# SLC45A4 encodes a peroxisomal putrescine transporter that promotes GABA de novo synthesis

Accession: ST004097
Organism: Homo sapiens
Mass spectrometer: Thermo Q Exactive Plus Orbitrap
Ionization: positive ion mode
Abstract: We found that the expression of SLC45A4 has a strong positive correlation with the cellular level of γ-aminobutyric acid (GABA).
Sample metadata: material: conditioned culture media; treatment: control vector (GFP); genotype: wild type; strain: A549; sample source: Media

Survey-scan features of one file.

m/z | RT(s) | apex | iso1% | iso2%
316.321 | 73 | 8.1e4 | - | -
181.015 | 73 | 4.8e4 | - | -
928.620 | 74 | 1.2e5 | - | -
746.526 | 74 | 9.8e4 | - | -
685.435 | 74 | 6.7e4 | - | -
874.572 | 74 | 4.8e4 | - | -
224.128 | 74 | 4.3e4 | - | -
527.401 | 74 | 4.3e4 | - | -
270.279 | 74 | 4.2e4 | - | -
138.066 | 74 | 4.0e4 | - | -
842.574 | 74 | 1.0e5 | - | -
468.317 | 74 | 9.0e4 | - | -
790.552 | 74 | 7.6e4 | - | -
534.359 | 74 | 5.1e4 | - | -
202.144 | 74 | 4.4e4 | - | -
282.118 | 74 | 4.2e4 | - | -
214.180 | 74 | 3.9e4 | - | -
830.546 | 74 | 5.6e4 | - | -
929.624 | 75 | 6.3e4 | - | -
512.343 | 75 | 5.9e4 | - | -
164.079 | 75 | 5.5e4 | - | -
199.073 | 75 | 4.1e4 | - | -
182.139 | 75 | 4.0e4 | - | -
268.175 | 75 | 4.0e4 | - | -
384.207 | 75 | 1.7e5 | - | -
517.354 | 75 | 9.5e4 | - | -
490.330 | 75 | 6.2e4 | - | -
298.186 | 75 | 5.7e4 | - | -
185.081 | 76 | 5.6e4 | - | -
203.091 | 76 | 4.6e4 | - | -
225.029 | 76 | 4.1e4 | - | -
192.138 | 76 | 3.9e4 | - | -
167.118 | 76 | 3.8e4 | - | -
392.265 | 76 | 4.5e4 | - | -
129.018 | 76 | 4.4e4 | - | -
267.195 | 76 | 4.2e4 | - | -
158.096 | 76 | 3.9e4 | - | -
153.103 | 76 | 3.9e4 | - | -
587.387 | 77 | 7.8e4 | 68 | -
243.082 | 77 | 4.1e4 | - | -
565.376 | 77 | 5.4e4 | - | -
711.970 | 77 | 5.0e4 | - | -
623.415 | 77 | 4.7e4 | - | -
725.484 | 77 | 4.6e4 | - | -
733.984 | 77 | 4.8e4 | - | -
166.098 | 77 | 4.6e4 | - | -
224.186 | 77 | 4.3e4 | - | -
230.140 | 77 | 4.1e4 | - | -
609.401 | 78 | 9.9e4 | 66 | -
689.456 | 78 | 7.5e4 | 89 | -
667.442 | 78 | 7.4e4 | 68 | -
645.430 | 78 | 7.1e4 | 57 | -
760.585 | 78 | 6.6e4 | - | -
755.495 | 78 | 5.6e4 | 86 | -
631.414 | 78 | 1.5e5 | 75 | -
711.468 | 78 | 7.2e4 | - | -
698.456 | 78 | 7.1e4 | - | -
720.469 | 78 | 5.6e4 | - | -
197.968 | 78 | 3.7e4 | - | -
238.165 | 79 | 3.9e4 | - | -
244.264 | 79 | 7.2e4 | - | -
733.482 | 79 | 7.0e4 | - | -
304.285 | 79 | 5.4e4 | - | -
719.466 | 79 | 1.8e5 | 73 | -
741.479 | 79 | 1.4e5 | 92 | -
763.492 | 79 | 1.4e5 | 77 | -
808.020 | 79 | 5.9e4 | - | -
777.508 | 79 | 4.9e4 | - | -
209.173 | 80 | 4.4e4 | - | -
829.531 | 80 | 4.4e4 | - | -
703.575 | 80 | 4.3e4 | - | -
437.291 | 80 | 5.7e4 | - | -
524.371 | 81 | 1.2e5 | - | -
785.505 | 81 | 1.0e5 | 84 | -
273.167 | 81 | 1.0e5 | - | -
807.518 | 81 | 7.3e4 | - | -
522.356 | 81 | 7.2e4 | - | -
592.390 | 81 | 6.8e4 | - | -
512.986 | 81 | 6.8e4 | - | -
608.386 | 81 | 6.7e4 | - | -
527.662 | 81 | 5.1e4 | - | -
413.250 | 81 | 4.9e4 | - | -
230.248 | 81 | 4.8e4 | - | -
223.154 | 81 | 4.1e4 | - | -
459.303 | 81 | 4.0e4 | - | -
192.123 | 81 | 3.7e4 | - | -
716.435 | 81 | 1.6e5 | 80 | -
496.304 | 81 | 1.5e5 | - | -
496.339 | 81 | 1.4e5 | 35 | -
474.291 | 81 | 1.3e5 | 48 | -
372.223 | 81 | 1.1e5 | - | -
738.448 | 81 | 1.0e5 | 89 | -
297.217 | 81 | 8.0e4 | - | -
328.212 | 81 | 8.0e4 | - | -
542.337 | 81 | 8.0e4 | - | -
205.147 | 81 | 7.0e4 | - | -
415.278 | 81 | 6.3e4 | - | -
517.328 | 81 | 6.2e4 | - | -
465.286 | 81 | 6.1e4 | - | -
760.461 | 81 | 6.0e4 | 76 | -
548.364 | 81 | 6.0e4 | - | -
539.341 | 81 | 5.7e4 | - | -
460.311 | 81 | 5.5e4 | - | -
498.310 | 81 | 5.3e4 | - | -
636.417 | 81 | 4.9e4 | - | -
389.257 | 81 | 4.9e4 | - | -
209.138 | 81 | 4.5e4 | - | -
395.239 | 81 | 4.4e4 | - | -
344.207 | 81 | 3.8e4 | - | -
169.170 | 81 | 3.7e4 | - | -
432.281 | 81 | 1.6e5 | - | -
476.307 | 81 | 1.2e5 | - | -
452.278 | 81 | 7.6e4 | - | -
159.970 | 81 | 6.1e4 | - | -
421.260 | 81 | 6.1e4 | - | -
648.380 | 81 | 4.6e4 | - | -
520.333 | 82 | 8.7e4 | - | -
305.157 | 82 | 5.7e4 | - | -
185.165 | 82 | 5.5e4 | - | -
652.412 | 82 | 5.4e4 | - | -
227.187 | 82 | 4.0e4 | - | -
416.285 | 82 | 3.8e4 | - | -
496.806 | 82 | 8.0e4 | - | -
141.066 | 82 | 3.8e4 | - | -
518.819 | 82 | 1.2e5 | - | -
563.347 | 82 | 8.0e4 | - | -
223.058 | 82 | 6.3e4 | - | -
163.100 | 82 | 5.9e4 | - | -
289.126 | 82 | 5.4e4 | - | -
443.273 | 82 | 5.4e4 | - | -
377.233 | 82 | 5.2e4 | - | -
323.197 | 82 | 5.1e4 | - | -
261.131 | 83 | 1.2e5 | - | -
416.249 | 83 | 8.0e4 | - | -
451.289 | 83 | 7.5e4 | - | -
495.314 | 83 | 5.8e4 | - | -
187.058 | 83 | 4.9e4 | - | -
155.118 | 83 | 4.4e4 | - | -
560.328 | 83 | 4.0e4 | - | -
72.082 | 83 | 6.6e4 | - | -
78.119 | 83 | 6.6e4 | - | -
76.076 | 83 | 3.9e4 | - | -
94.066 | 83 | 3.7e4 | - | -
185.021 | 83 | 1.5e5 | - | -
166.054 | 83 | 1.2e5 | - | -
240.028 | 83 | 8.0e4 | - | -
429.275 | 83 | 6.0e4 | - | -
177.038 | 83 | 5.0e4 | - | -
202.180 | 83 | 4.8e4 | - | -
235.018 | 83 | 4.7e4 | - | -
204.226 | 84 | 1.1e5 | - | -
245.099 | 84 | 1.1e5 | - | -
250.995 | 84 | 1.0e5 | - | -
430.265 | 84 | 6.7e4 | - | -
138.055 | 84 | 6.1e4 | - | -
152.071 | 84 | 5.4e4 | - | -
319.136 | 84 | 5.2e4 | - | -
224.980 | 84 | 3.7e4 | - | -
124.024 | 84 | 1.4e5 | - | -
247.004 | 84 | 1.0e5 | - | -
188.176 | 84 | 9.2e4 | - | -
239.978 | 84 | 7.5e4 | - | -
291.972 | 84 | 4.4e4 | - | -
194.041 | 84 | 8.0e4 | - | -
229.013 | 84 | 6.6e4 | - | -
173.129 | 84 | 5.0e4 | - | -
153.206 | 85 | 1.6e5 | - | -
98.976 | 85 | 6.1e4 | - | -
692.406 | 85 | 4.9e4 | - | -
270.040 | 85 | 4.5e4 | - | -
158.013 | 85 | 1.3e5 | - | -
202.056 | 85 | 5.8e4 | - | -
142.035 | 85 | 4.0e4 | - | -
176.997 | 85 | 1.7e5 | - | -
206.027 | 85 | 1.6e5 | - | -
210.019 | 85 | 8.7e4 | - | -
160.181 | 85 | 7.9e4 | - | -
139.018 | 85 | 7.7e4 | - | -
297.991 | 85 | 6.0e4 | - | -
345.231 | 85 | 6.0e4 | - | -
117.030 | 85 | 4.1e4 | - | -
262.982 | 86 | 1.8e5 | - | -
147.162 | 86 | 1.3e5 | - | -
275.110 | 86 | 1.2e5 | - | -
234.170 | 86 | 6.3e4 | - | -
309.217 | 86 | 5.9e4 | - | -
473.301 | 86 | 5.9e4 | - | -
446.260 | 86 | 5.9e4 | - | -
322.213 | 86 | 5.7e4 | - | -
318.264 | 86 | 5.2e4 | - | -
226.144 | 86 | 5.2e4 | - | -
158.996 | 86 | 4.4e4 | - | -
118.150 | 86 | 4.3e4 | - | -
94.066 | 86 | 4.2e4 | - | -
206.129 | 86 | 4.0e4 | - | -
157.170 | 86 | 1.1e5 | - | -
154.005 | 86 | 7.5e4 | - | -
253.128 | 86 | 6.6e4 | - | -
141.005 | 86 | 5.9e4 | - | -
130.142 | 86 | 5.5e4 | - | -
